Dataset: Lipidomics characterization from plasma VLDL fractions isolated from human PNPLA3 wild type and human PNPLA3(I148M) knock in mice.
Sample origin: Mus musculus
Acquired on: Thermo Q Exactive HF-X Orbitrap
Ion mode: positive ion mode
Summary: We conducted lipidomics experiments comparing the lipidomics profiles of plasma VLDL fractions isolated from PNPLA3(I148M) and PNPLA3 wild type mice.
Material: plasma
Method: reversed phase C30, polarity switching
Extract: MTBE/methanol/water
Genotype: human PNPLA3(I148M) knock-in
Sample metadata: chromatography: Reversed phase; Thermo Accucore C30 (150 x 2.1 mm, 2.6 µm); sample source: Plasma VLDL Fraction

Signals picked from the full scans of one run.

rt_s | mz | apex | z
56 | 353.9359 | 7.8e5 | -
60 | 202.1802 | 7.5e5 | 1
61 | 217.1047 | 1.4e7 | 1
61 | 261.1307 | 4.2e6 | 1
61 | 305.1569 | 1.3e6 | 1
61 | 256.1753 | 1.2e6 | 1
61 | 300.2015 | 1.0e6 | 1
61 | 344.2278 | 7.4e5 | 1
61 | 226.9514 | 5.8e5 | -
61 | 283.1751 | 5.6e5 | 1
62 | 239.1490 | 2.0e6 | 1
62 | 327.2503 | 1.0e6 | 1
62 | 212.1492 | 7.4e5 | -
66 | 215.1254 | 5.1e6 | 1
66 | 239.1114 | 7.7e5 | 1
66 | 455.1887 | 6.1e5 | 1
67 | 243.1202 | 8.0e5 | 1
68 | 257.1358 | 5.1e6 | 1
68 | 229.1410 | 3.8e6 | 1
69 | 273.1670 | 3.4e6 | 1
70 | 233.0784 | 1.6e6 | 1
70 | 269.1358 | 9.0e5 | 1
70 | 331.2086 | 5.5e5 | -
71 | 251.1854 | 1.4e6 | 1
71 | 271.1514 | 1.1e6 | -
71 | 235.1540 | 8.4e5 | -
71 | 254.1362 | 7.8e5 | -
71 | 252.1805 | 7.7e5 | -
72 | 299.1100 | 2.2e7 | 1
72 | 261.1097 | 8.4e6 | 1
72 | 277.1281 | 4.4e6 | 1
72 | 294.1545 | 3.2e6 | 1
72 | 207.1591 | 2.5e6 | 1
72 | 224.1856 | 1.5e6 | 1
72 | 315.1776 | 1.1e6 | 1
72 | 310.2221 | 6.5e5 | -
72 | 216.1958 | 6.2e5 | -
72 | 293.1957 | 5.7e5 | -
73 | 322.1858 | 1.9e6 | 1
73 | 264.1805 | 8.7e5 | -
73 | 250.1777 | 7.7e5 | -
73 | 239.1277 | 7.2e5 | 1
73 | 214.1801 | 6.3e5 | -
73 | 315.0837 | 6.3e5 | -
73 | 203.0914 | 6.3e5 | -
73 | 365.1919 | 5.4e5 | 1
73 | 247.1539 | 8.6e5 | 1
73 | 244.1907 | 5.6e5 | -
75 | 207.1702 | 8.7e5 | 1
75 | 279.0932 | 7.9e5 | 1
76 | 228.1958 | 1.3e6 | 1
80 | 317.1358 | 1.3e6 | 1
80 | 230.1903 | 5.5e5 | 1
80 | 393.2859 | 5.3e5 | 1
81 | 299.1826 | 8.9e5 | 1
84 | 249.2059 | 9.3e5 | 1
84 | 225.1960 | 8.8e5 | 1
84 | 266.2324 | 6.3e5 | 1
84 | 271.1877 | 5.4e5 | 1
84 | 244.2059 | 1.3e7 | 1
84 | 337.1044 | 1.2e7 | 1
84 | 332.1490 | 3.0e6 | 1
84 | 315.1222 | 1.4e6 | 1
85 | 360.1802 | 8.8e5 | 1
88 | 288.2895 | 6.9e5 | 1
91 | 272.2582 | 5.4e5 | 1
95 | 230.2478 | 6.2e5 | 1
97 | 403.3894 | 9.9e5 | 1
98 | 306.2637 | 2.4e6 | 1
104 | 429.4051 | 1.1e6 | 1
105 | 365.1359 | 1.2e7 | 1
106 | 388.2117 | 1.9e6 | 1
107 | 360.1804 | 4.8e6 | 1
107 | 343.1539 | 3.3e6 | 1
107 | 431.2176 | 7.2e5 | 1
107 | 381.1098 | 5.6e5 | 1
111 | 232.1121 | 5.3e5 | 1
112 | 267.1719 | 4.6e6 | 1
116 | 455.4206 | 7.2e5 | 1
118 | 399.2505 | 9.5e5 | 1
120 | 279.1589 | 2.1e6 | 1
127 | 431.4208 | 1.3e7 | 1
128 | 353.9360 | 1.2e6 | -
136 | 457.4364 | 1.1e7 | 1
139 | 403.2326 | 7.6e5 | 1
140 | 425.2144 | 7.0e5 | 1
142 | 387.3943 | 9.3e5 | 1
146 | 214.2165 | 7.8e5 | -
154 | 413.4100 | 8.7e5 | 1
161 | 355.9341 | 5.4e5 | -
166 | 330.3364 | 1.1e6 | 1
180 | 356.3521 | 8.7e5 | 1
183 | 459.4520 | 9.0e6 | 1
190 | 415.4257 | 5.6e5 | 1
201 | 464.3583 | 1.8e6 | 1
202 | 529.3996 | 2.7e7 | 1
202 | 528.3934 | 1.8e6 | -
207 | 632.4735 | 5.3e5 | 1
209 | 588.4472 | 8.8e5 | 1
210 | 487.3524 | 1.7e6 | 1
213 | 544.4210 | 1.5e6 | 1
214 | 415.4256 | 5.5e5 | 1
214 | 420.3319 | 5.4e5 | 1
216 | 500.3946 | 2.3e6 | 1
217 | 684.4449 | 5.5e5 | 1
219 | 456.3682 | 2.1e6 | 1
220 | 654.3322 | 7.7e5 | 1
221 | 412.3420 | 1.3e6 | 1
230 | 636.4239 | 1.6e6 | 1
248 | 358.3678 | 8.3e5 | 1
255 | 312.3623 | 5.6e5 | 1
257 | 284.2946 | 1.4e6 | -
292 | 354.3001 | 8.0e5 | 1
319 | 382.4406 | 1.6e6 | -
338 | 226.1801 | 7.4e5 | -
387 | 284.2946 | 2.6e6 | 1
407 | 614.4842 | 1.2e6 | -
408 | 540.4473 | 8.7e5 | 1
410 | 391.2841 | 3.3e6 | 1
410 | 413.2661 | 2.5e6 | 1
410 | 454.2928 | 6.4e5 | 1
417 | 393.2977 | 1.0e6 | 1
417 | 371.3155 | 5.8e5 | 1
421 | 584.4736 | 8.1e5 | -
421 | 452.3946 | 6.7e5 | -
438 | 699.6040 | 1.0e6 | 1
438 | 745.6573 | 6.4e5 | -
439 | 701.6196 | 1.6e7 | 1
439 | 746.6788 | 6.2e5 | 1
440 | 789.6833 | 1.1e6 | 1
440 | 718.6466 | 8.9e5 | 1
440 | 721.5856 | 6.8e5 | 1
441 | 723.6014 | 6.9e6 | 1
443 | 681.6509 | 6.3e6 | 1
443 | 703.6306 | 5.4e6 | -
443 | 702.2140 | 5.7e5 | 1
459 | 312.3259 | 1.3e6 | 1
461 | 704.6353 | 2.1e6 | -
470 | 338.3415 | 1.6e6 | -
496 | 312.3258 | 5.6e5 | 1
504 | 729.6508 | 5.6e5 | 1
603 | 393.3388 | 1.3e6 | -
614 | 658.5965 | 1.2e6 | 1
616 | 679.5752 | 1.5e6 | 1
619 | 637.6245 | 6.4e5 | 1
620 | 657.5933 | 2.6e6 | -
630 | 801.5984 | 1.8e6 | 1
637 | 493.4730 | 5.8e5 | -
643 | 393.3391 | 1.3e6 | -
647 | 683.6089 | 6.6e5 | 1
658 | 801.5986 | 1.9e6 | 1
673 | 756.5543 | 8.1e5 | 1
677 | 494.5660 | 2.3e6 | 1
681 | 806.5699 | 7.5e5 | 1
696 | 782.5699 | 1.0e6 | 1
718 | 756.5542 | 5.9e5 | 1
721 | 730.6814 | 7.1e5 | -
722 | 703.6553 | 1.7e6 | -
728 | 688.6400 | 2.5e6 | -
729 | 667.6623 | 8.2e5 | -
732 | 687.6349 | 6.7e6 | -
732 | 744.6727 | 5.4e5 | -
733 | 707.6065 | 1.6e7 | 1
733 | 703.5757 | 4.8e6 | 1
733 | 702.6516 | 4.0e6 | -
733 | 773.6883 | 3.8e6 | 1
733 | 667.6137 | 1.7e6 | 1
734 | 806.5700 | 3.1e7 | 1
734 | 685.6246 | 2.7e7 | 1
734 | 665.6559 | 7.4e6 | 1
734 | 745.6961 | 6.7e5 | -
735 | 828.5518 | 1.2e6 | 1
735 | 521.5045 | 7.5e5 | -
735 | 755.5564 | 6.5e5 | -
735 | 209.1007 | 6.4e5 | -
735 | 689.6439 | 6.3e5 | -
737 | 376.3954 | 7.4e6 | 1
737 | 267.1062 | 5.1e6 | 1
737 | 225.0957 | 2.6e6 | 1
738 | 253.0906 | 5.2e6 | 1
738 | 760.6293 | 4.4e6 | 1
738 | 832.5856 | 4.3e6 | 1
740 | 738.6475 | 1.0e8 | 1
740 | 737.6414 | 4.4e6 | -
741 | 369.3514 | 3.8e6 | 1
741 | 789.6832 | 9.7e5 | -
741 | 743.6776 | 6.2e5 | -
742 | 759.5879 | 2.5e7 | 1
742 | 570.5474 | 1.8e7 | 1
742 | 742.5611 | 4.6e6 | 1
742 | 764.5438 | 2.0e6 | 1
742 | 758.5817 | 1.5e6 | -
742 | 569.5411 | 1.2e6 | -
742 | 830.6250 | 1.0e6 | 1
742 | 859.7616 | 5.5e5 | -
743 | 729.6620 | 2.2e6 | 1
743 | 745.6565 | 1.1e6 | 1
743 | 770.6899 | 5.6e5 | -
746 | 732.5532 | 6.8e5 | 1
746 | 610.1846 | 5.5e5 | 1
749 | 764.5211 | 6.7e5 | 1
756 | 782.5701 | 2.7e7 | 1
756 | 804.5520 | 5.4e5 | 1
761 | 808.5855 | 3.8e6 | 1
769 | 758.5699 | 5.5e7 | 1
769 | 780.5516 | 1.2e6 | 1
774 | 686.4394 | 1.4e6 | -
775 | 522.5974 | 7.1e6 | 1
775 | 784.5852 | 4.8e6 | 1
775 | 664.4573 | 4.1e6 | 1
775 | 752.5227 | 1.9e6 | -
775 | 724.5160 | 7.2e5 | -
778 | 663.4541 | 8.7e6 | -
778 | 680.4807 | 6.6e6 | 1
778 | 751.5181 | 3.6e6 | -
778 | 685.4359 | 2.9e6 | -
778 | 723.5123 | 1.4e6 | -
778 | 726.4629 | 8.1e5 | 1
778 | 748.5223 | 7.4e5 | -
778 | 801.4952 | 5.8e5 | -
788 | 747.5232 | 9.4e5 | -
789 | 707.4913 | 7.4e5 | -
790 | 773.6883 | 1.4e6 | -
790 | 746.6612 | 6.2e5 | -
791 | 776.0976 | 7.8e5 | -
791 | 774.5905 | 7.6e5 | -
791 | 843.5840 | 5.7e5 | 1
792 | 753.6139 | 3.0e8 | 1
792 | 752.6080 | 1.9e7 | -
792 | 775.5952 | 1.3e7 | 1
792 | 764.6028 | 1.4e6 | 2
792 | 751.5995 | 6.5e5 | -
793 | 789.6831 | 1.2e6 | 1
793 | 772.5858 | 6.0e5 | 2
794 | 753.6777 | 1.8e6 | -
794 | 745.6572 | 1.2e6 | -
795 | 729.6604 | 6.7e5 | 1
796 | 784.5854 | 3.8e6 | 1
797 | 721.5865 | 6.1e5 | -
798 | 723.6017 | 8.6e6 | 1
798 | 679.5756 | 7.4e5 | 1
811 | 711.5668 | 3.7e6 | 1
821 | 684.2037 | 2.6e6 | 1
824 | 772.5857 | 6.2e5 | 1
828 | 714.6594 | 7.1e5 | -
828 | 736.6413 | 5.9e5 | 1
831 | 713.6560 | 1.5e6 | -
831 | 735.6379 | 9.7e5 | -
839 | 834.6016 | 5.6e6 | 1
843 | 734.5701 | 1.9e6 | 1
850 | 760.5858 | 1.5e7 | 1
856 | 634.5410 | 6.5e5 | 1
863 | 365.1359 | 5.6e5 | -
864 | 810.6014 | 1.6e7 | 1
869 | 1005.8575 | 1.4e7 | 1
869 | 1071.9397 | 2.1e6 | 1
869 | 1027.9134 | 9.0e5 | 1
870 | 983.8759 | 2.8e7 | 1
870 | 1000.9021 | 2.0e6 | 1
870 | 1021.8320 | 7.1e5 | 1
871 | 550.6288 | 7.6e6 | 1
871 | 227.0703 | 7.3e5 | -
871 | 1042.9274 | 6.1e5 | 1
872 | 1003.8418 | 5.4e5 | 1
873 | 963.9072 | 5.6e6 | 1
876 | 786.6015 | 2.0e7 | 1
880 | 768.5546 | 6.3e5 | 1
901 | 758.2225 | 2.9e6 | 1
903 | 812.6169 | 1.6e6 | 1
924 | 225.1710 | 4.4e6 | -
936 | 636.5570 | 7.5e5 | 1
947 | 663.5803 | 6.4e5 | 1
947 | 658.6253 | 5.5e5 | 1
952 | 788.6167 | 2.1e6 | 1
954 | 811.6693 | 7.8e5 | 1
956 | 605.5843 | 1.8e6 | 1
956 | 610.5402 | 1.4e6 | 1
970 | 832.2411 | 2.4e6 | 1
971 | 565.5670 | 5.4e5 | 1
1005 | 764.6403 | 5.8e5 | 1
1019 | 906.2600 | 1.8e6 | 1
1021 | 813.6849 | 3.0e6 | 1
1027 | 691.6116 | 2.9e6 | 1
1027 | 686.6568 | 2.9e6 | 1
1027 | 669.6296 | 1.7e6 | 1
1027 | 649.6609 | 1.0e6 | 1
1027 | 757.6936 | 8.8e5 | 1
1027 | 671.6418 | 7.3e5 | 1
1027 | 558.4883 | 5.4e5 | 1
1028 | 369.3516 | 9.6e5 | 1
1028 | 563.4438 | 5.7e5 | 1
1034 | 787.6688 | 1.4e6 | 1
1053 | 766.6561 | 5.8e5 | -
1057 | 980.2792 | 1.9e6 | 1
1057 | 246.1013 | 6.4e5 | -
1059 | 961.8318 | 8.8e5 | 1
1059 | 939.8495 | 8.6e5 | 1
1059 | 226.1743 | 5.3e5 | -
1077 | 967.8808 | 3.0e6 | 1
1077 | 989.8627 | 2.9e6 | 1
1077 | 947.9123 | 1.1e6 | 1
1089 | 1055.2987 | 1.5e6 | 1
1089 | 1054.2979 | 1.4e6 | -
1101 | 815.7000 | 6.8e5 | 1
1109 | 967.8809 | 5.9e6 | 1
1109 | 989.8627 | 5.7e6 | 1
1109 | 947.9122 | 1.4e6 | 1
1109 | 984.9079 | 1.0e6 | 1
1109 | 1055.9449 | 7.1e5 | 1
1115 | 1128.3167 | 1.1e6 | 1
1135 | 355.2816 | 8.2e5 | -
1151 | 327.2504 | 2.4e6 | -
1162 | 966.7551 | 9.7e5 | 1
1172 | 215.1254 | 6.5e5 | -
1175 | 947.7111 | 7.3e5 | 1
1176 | 942.7555 | 2.4e6 | 1
1176 | 992.7711 | 1.8e6 | 1
1188 | 679.5755 | 5.9e5 | -
1189 | 968.7711 | 3.5e6 | 1
1189 | 973.7262 | 9.2e5 | 1
1192 | 868.7395 | 1.8e6 | 1
1193 | 873.6949 | 6.0e5 | 1
1194 | 892.7397 | 9.8e5 | 1
1195 | 918.7553 | 3.5e6 | 1
1195 | 923.7110 | 1.1e6 | 1
1197 | 408.3085 | 1.1e6 | -
1197 | 942.7548 | 6.8e5 | 1
1199 | 894.7550 | 3.8e6 | 1
1199 | 899.7105 | 9.7e5 | 1
1200 | 944.7710 | 1.2e7 | 1
1200 | 949.7262 | 2.6e6 | 1
1200 | 343.1726 | 1.7e6 | -
1200 | 1015.8088 | 1.1e6 | 1
1206 | 994.7861 | 1.5e6 | 1
1206 | 873.6951 | 6.1e5 | 1
1207 | 868.7394 | 2.4e6 | 1
1207 | 918.7551 | 1.6e6 | 1
1207 | 842.7238 | 8.1e5 | 1
1209 | 968.7708 | 2.5e6 | 1
1212 | 818.7238 | 1.5e6 | 1
1212 | 927.7310 | 5.7e5 | 1
1213 | 792.7083 | 8.2e5 | 1
1216 | 849.6951 | 9.9e5 | 1
1216 | 371.2768 | 7.9e5 | -
1217 | 844.7396 | 4.4e6 | 1
1217 | 875.7109 | 3.0e6 | 1
1218 | 870.7554 | 1.5e7 | 1
1219 | 970.7863 | 3.7e6 | 1
1219 | 941.7923 | 1.5e6 | 1
1219 | 894.7555 | 8.8e6 | 1
1219 | 899.7110 | 1.7e6 | 1
1219 | 965.7925 | 7.7e5 | 1
1220 | 944.7709 | 3.9e6 | 1
1220 | 949.7274 | 7.6e5 | 1
1222 | 896.7706 | 2.6e7 | 1
1222 | 901.7258 | 4.6e6 | 1
1222 | 967.8077 | 2.3e6 | 1
1223 | 917.6994 | 5.5e5 | 1
1227 | 868.7399 | 1.0e6 | 1
1228 | 946.7865 | 3.2e7 | 1
1228 | 951.7420 | 2.9e6 | 1
1228 | 1017.8243 | 2.2e6 | 1
1229 | 941.7918 | 1.5e6 | 1
1229 | 963.8141 | 6.8e5 | 1
1229 | 833.7430 | 6.5e5 | -
1230 | 870.7552 | 2.0e7 | 1
1230 | 832.7389 | 7.2e5 | -
1230 | 987.8132 | 5.5e5 | 1
1231 | 920.7710 | 6.1e7 | 1
1231 | 925.7260 | 7.2e6 | 1
1231 | 991.8084 | 5.1e6 | 1
1231 | 875.7109 | 2.7e6 | 1
1231 | 973.8023 | 1.1e6 | 1
1231 | 941.7025 | 8.2e5 | 1
1231 | 968.9170 | 7.9e5 | 1
1231 | 230.1873 | 6.0e5 | -
1234 | 858.7553 | 1.9e6 | 1
1234 | 884.7707 | 1.3e6 | 1
1236 | 721.5857 | 8.0e5 | -
1237 | 704.6354 | 2.1e6 | -
1237 | 844.7395 | 1.4e6 | 1
1239 | 927.7418 | 3.0e6 | 1
1240 | 922.7866 | 2.5e7 | 1
1240 | 993.8242 | 1.8e6 | 1
1240 | 217.1046 | 1.6e6 | -
1241 | 901.7261 | 4.7e6 | 1
1241 | 967.8082 | 3.1e6 | 1
1241 | 908.7704 | 1.0e6 | 1
1241 | 917.7011 | 5.5e5 | 1
1242 | 896.7709 | 4.1e7 | 1
1242 | 794.7231 | 1.2e6 | 1
1242 | 882.7552 | 7.3e5 | 1
1246 | 846.7553 | 4.7e7 | 1
1246 | 851.7103 | 5.2e6 | 1
1246 | 917.7917 | 3.9e6 | 1
1246 | 825.6947 | 7.0e5 | 1
1247 | 820.7393 | 6.4e6 | 1
1247 | 934.7861 | 8.9e5 | 1
1247 | 867.6846 | 5.4e5 | 1
1249 | 903.7415 | 8.0e6 | 1
